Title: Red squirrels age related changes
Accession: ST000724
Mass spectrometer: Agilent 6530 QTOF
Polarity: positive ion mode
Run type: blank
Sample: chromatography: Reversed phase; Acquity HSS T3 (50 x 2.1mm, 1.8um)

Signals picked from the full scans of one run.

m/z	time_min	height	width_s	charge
480.318	21.71	3.8e3	5	1
339.262	21.71	3.3e3	3	-
277.216	21.71	1.7e4	4	1
415.283	21.71	5.6e3	4	-
304.235	21.71	5.3e3	4	-
309.240	21.71	5.2e3	3	-
330.264	21.71	3.8e3	3	-
369.161	21.71	3.2e3	3	-
293.211	21.72	9.8e3	10	-
351.188	21.72	9.0e3	4	-
500.282	21.72	4.6e3	2	-
828.536	21.72	3.3e3	3	1
266.640	21.73	6.9e3	5	-
479.333	21.73	3.6e3	6	-
551.193	21.75	1.3e4	4	1
452.372	21.75	8.3e3	3	-
529.211	21.75	6.8e3	4	1
585.128	21.75	3.1e3	5	1
315.195	21.76	1.1e4	4	1
484.322	21.76	7.9e3	4	1
475.304	21.76	5.0e3	7	-
345.237	21.76	4.8e3	8	-
429.295	21.77	8.0e3	4	1
511.324	21.77	7.9e3	4	-
487.304	21.77	4.5e3	6	1
397.306	21.77	3.5e3	4	-
374.362	21.77	3.1e3	3	-
322.270	21.78	1.0e4	3	-
503.334	21.78	7.6e3	15	1
249.183	21.78	4.3e3	3	-
282.278	21.78	4.1e3	7	-
323.241	21.78	3.8e3	4	-
199.169	21.79	1.6e4	4	1
297.243	21.79	1.5e4	4	-
111.117	21.79	1.0e4	3	1
287.221	21.79	5.3e3	4	1
305.245	21.79	5.0e3	10	-
304.243	21.80	6.9e3	4	-
236.640	21.80	4.0e3	3	-
807.576	21.81	1.9e4	3	1
410.328	21.81	1.2e4	4	1
278.641	21.81	9.4e3	3	-
785.593	21.81	5.6e3	3	1
490.275	21.81	3.3e3	3	-
369.384	21.81	8.5e3	5	1
772.549	21.81	6.4e3	3	1
438.311	21.81	5.1e3	5	-
433.291	21.81	4.5e3	6	1
455.326	21.82	1.7e4	4	1
304.237	21.82	8.8e3	3	-
437.324	21.82	4.9e3	4	-
402.238	21.83	1.1e4	4	-
327.233	21.83	1.1e4	11	-
456.325	21.83	5.7e3	4	-
264.267	21.83	3.1e3	4	-
290.640	21.84	2.1e4	3	2
476.280	21.84	1.1e4	5	-
327.150	21.84	7.2e3	4	1
296.131	21.84	6.3e3	4	1
298.134	21.84	6.0e3	4	-
365.217	21.84	5.4e3	4	-
403.247	21.84	3.2e3	3	-
239.132	21.85	1.1e4	4	-
278.639	21.85	9.0e3	6	-
337.159	21.85	7.5e3	2	-
439.312	21.85	7.2e3	4	-
285.137	21.85	6.7e3	3	-
361.237	21.85	4.8e3	5	-
300.128	21.85	3.5e3	3	-
140.583	21.85	3.4e3	4	-
385.376	21.85	3.4e3	3	-
400.378	21.86	1.8e4	4	1
347.220	21.86	1.2e4	4	1
257.226	21.86	1.1e4	4	1
307.227	21.86	6.0e3	11	-
337.220	21.86	5.5e3	3	-
512.334	21.86	5.3e3	5	1
468.303	21.86	3.7e3	4	-
534.320	21.86	3.2e3	3	-
500.279	21.86	1.7e4	3	-
505.342	21.86	1.2e4	7	-
373.236	21.86	9.8e3	5	1
522.262	21.86	4.7e3	2	-
504.310	21.87	1.8e4	3	-
286.237	21.87	4.7e3	4	-
521.333	21.87	3.9e3	7	-
260.639	21.87	3.1e3	5	-
281.247	21.88	1.4e4	7	-
299.257	21.88	8.7e3	4	1
515.335	21.89	4.4e3	5	-
537.333	21.89	3.6e3	4	1
275.626	21.90	6.8e3	5	2
513.300	21.91	1.3e4	3	2
987.639	21.91	7.0e3	3	1
274.626	21.91	5.7e3	4	2
574.265	21.91	5.4e3	5	1
578.276	21.91	4.4e3	6	1
497.331	21.91	4.4e3	7	-
276.624	21.91	3.4e3	5	-
104.107	21.91	4.6e3	5	-
